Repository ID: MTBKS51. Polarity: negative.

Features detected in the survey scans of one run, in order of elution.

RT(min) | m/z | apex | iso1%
15.19 | 216.847 | 3.3e1 | -
15.19 | 208.825 | 3.2e1 | -
15.19 | 671.497 | 1.6e1 | -
15.19 | 687.532 | 1.0e1 | -
15.19 | 153.871 | 9.5e0 | -
15.20 | 887.679 | 3.9e1 | -
15.20 | 641.408 | 2.5e1 | -
15.20 | 113.926 | 2.2e1 | -
15.20 | 699.496 | 1.8e1 | -
15.20 | 118.902 | 1.4e1 | -
15.20 | 481.335 | 2.6e1 | -
15.20 | 197.859 | 1.3e1 | -
15.20 | 390.698 | 9.0e0 | -
15.21 | 168.837 | 5.3e1 | -
15.21 | 325.184 | 4.0e1 | -
15.21 | 685.501 | 2.4e1 | -
15.21 | 925.230 | 1.8e1 | -
15.23 | 172.830 | 6.3e1 | -
15.23 | 467.295 | 2.2e1 | -
15.24 | 485.275 | 4.1e1 | -
15.24 | 711.493 | 2.7e1 | -
15.24 | 162.840 | 2.7e1 | -
15.24 | 201.853 | 2.0e1 | -
15.25 | 669.488 | 5.1e1 | -
15.25 | 195.810 | 2.2e1 | -
15.26 | 494.102 | 4.1e1 | -
15.26 | 479.356 | 3.4e1 | -
15.26 | 113.927 | 2.3e1 | -
15.26 | 195.818 | 2.1e1 | -
15.26 | 926.238 | 8.1e0 | -
15.27 | 200.856 | 4.7e1 | -
15.27 | 210.820 | 2.5e1 | -
15.27 | 118.931 | 1.5e1 | -
15.28 | 112.985 | 3.2e1 | -
15.28 | 481.336 | 2.9e1 | -
15.28 | 572.426 | 2.2e1 | -
15.28 | 272.794 | 1.3e1 | -
15.28 | 306.747 | 1.2e1 | -
15.29 | 465.336 | 4.0e1 | -
15.29 | 216.850 | 3.5e1 | -
